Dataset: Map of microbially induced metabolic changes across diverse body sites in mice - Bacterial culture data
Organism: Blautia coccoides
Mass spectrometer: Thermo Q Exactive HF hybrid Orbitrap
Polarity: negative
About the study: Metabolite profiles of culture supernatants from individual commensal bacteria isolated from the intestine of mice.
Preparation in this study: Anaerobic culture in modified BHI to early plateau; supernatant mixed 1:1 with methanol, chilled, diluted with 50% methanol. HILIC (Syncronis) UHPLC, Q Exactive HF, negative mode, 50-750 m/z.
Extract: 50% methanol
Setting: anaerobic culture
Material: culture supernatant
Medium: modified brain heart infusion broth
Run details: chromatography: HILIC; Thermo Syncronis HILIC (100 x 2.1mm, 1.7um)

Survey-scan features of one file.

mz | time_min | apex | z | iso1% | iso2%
442.156 | 5.44 | 1.1e4 | - | - | -
400.147 | 5.44 | 1.1e4 | - | - | -
322.978 | 5.44 | 1.1e4 | - | - | -
455.070 | 5.44 | 1.1e4 | - | - | -
203.817 | 5.44 | 1.1e4 | - | - | -
201.820 | 5.45 | 8.4e4 | - | - | -
257.030 | 5.45 | 5.0e4 | - | - | -
345.092 | 5.45 | 4.0e4 | - | - | -
197.807 | 5.45 | 4.0e4 | - | - | -
195.810 | 5.45 | 3.0e4 | - | - | -
102.933 | 5.45 | 2.7e4 | - | - | -
560.234 | 5.45 | 1.6e4 | - | - | -
104.929 | 5.45 | 1.2e4 | - | - | -
437.106 | 5.45 | 1.1e4 | - | - | -
118.050 | 5.47 | 2.5e4 | - | - | -
161.056 | 5.47 | 2.4e4 | - | - | -
199.804 | 5.47 | 2.2e4 | - | - | -
629.265 | 5.47 | 1.8e4 | - | - | -
259.027 | 5.47 | 1.8e4 | - | - | -
180.813 | 5.48 | 5.3e4 | - | - | -
272.748 | 5.48 | 4.0e4 | - | - | -
226.760 | 5.48 | 2.4e4 | - | - | -
199.124 | 5.48 | 2.3e4 | - | - | -
182.810 | 5.48 | 1.9e4 | - | - | -
344.145 | 5.48 | 1.6e4 | - | - | -
268.752 | 5.49 | 1.1e5 | - | - | -
220.766 | 5.49 | 7.9e4 | - | - | -
180.812 | 5.49 | 4.6e4 | - | - | -
148.904 | 5.49 | 1.3e4 | - | - | -
206.788 | 5.49 | 1.1e4 | - | - | -
146.906 | 5.49 | 1.1e4 | - | - | -
203.819 | 5.50 | 1.0e5 | - | - | -
305.080 | 5.50 | 9.3e4 | 1 | 10 | -
171.029 | 5.50 | 2.9e4 | - | - | -
328.150 | 5.50 | 2.3e4 | - | - | -
204.791 | 5.50 | 2.0e4 | - | - | -
296.037 | 5.50 | 1.3e4 | - | - | -
239.139 | 5.50 | 1.2e4 | - | - | -
443.140 | 5.50 | 1.1e4 | - | - | -
265.043 | 5.51 | 3.7e4 | - | - | -
